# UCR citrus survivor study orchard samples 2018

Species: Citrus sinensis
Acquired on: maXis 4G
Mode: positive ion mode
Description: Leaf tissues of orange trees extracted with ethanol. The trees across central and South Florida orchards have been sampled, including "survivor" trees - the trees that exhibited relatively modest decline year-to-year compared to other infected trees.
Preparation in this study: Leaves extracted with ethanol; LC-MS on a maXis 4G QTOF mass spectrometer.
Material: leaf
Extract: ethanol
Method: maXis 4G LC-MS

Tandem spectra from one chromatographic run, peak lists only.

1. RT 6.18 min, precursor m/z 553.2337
280.2625	13
297.1164	12
465.1490	24
480.1671	30
481.1759	14
495.1913	100
496.1946	38
550.2177	40
551.2296	12
553.2337	57

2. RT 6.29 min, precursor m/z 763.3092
267.0988	100
268.1053	13
274.0728	12
383.2601	10
393.1330	11
399.1409	12
509.3291	11
519.2010	82
520.2006	43
521.2164	55

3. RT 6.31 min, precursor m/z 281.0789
117.0002	9
139.0060	11
144.0134	11
183.0781	9
211.0701	9
241.0505	10
241.1583	10
243.0553	11
275.1011	10
281.0807	100

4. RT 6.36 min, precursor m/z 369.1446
119.0845	4
120.0444	100
121.0271	4
121.0476	7
166.0525	5
204.1047	39
205.1063	12
219.1733	3
367.1765	4
369.1488	6

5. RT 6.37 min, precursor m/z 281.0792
108.0903	7
155.0815	6
184.0743	6
208.1095	11
220.1492	9
232.9367	7
250.2877	8
258.0836	7
260.1065	7
281.0793	100

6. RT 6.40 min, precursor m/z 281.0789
121.1034	5
165.0496	6
191.1367	6
209.1072	4
211.0756	18
223.1578	4
242.0990	5
263.1282	4
272.0805	9
281.0812	100

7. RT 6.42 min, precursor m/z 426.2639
121.0280	53
122.0301	6
164.0707	6
180.0683	15
203.0704	16
205.0827	4
264.1217	4
423.1986	5
424.2052	28
426.2628	100

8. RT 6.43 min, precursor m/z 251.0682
194.0941	17
195.1062	20
205.0874	16
219.1040	38
220.1102	77
234.1293	100
235.1346	82
236.1491	19
237.1490	22
251.0677	74

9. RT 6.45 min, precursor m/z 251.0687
108.9642	9
177.0604	9
180.0790	11
181.0884	23
196.1121	23
220.1133	9
234.1306	26
235.1355	18
236.1330	8
251.0696	100

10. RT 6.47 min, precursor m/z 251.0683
131.0713	9
141.0214	9
177.0428	8
195.0639	9
195.1030	9
196.1092	26
217.0949	11
234.1295	13
235.1336	10
251.0688	100

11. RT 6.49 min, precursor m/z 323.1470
233.1384	6
241.0524	5
281.0787	63
282.0935	6
290.0811	6
292.0934	6
294.0768	15
299.0902	10
321.2079	5
323.1454	100

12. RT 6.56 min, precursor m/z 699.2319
294.0737	11
324.0846	8
324.1242	38
325.1283	11
346.1052	82
347.1078	17
354.1373	8
375.2514	12
376.1170	100
377.1178	25
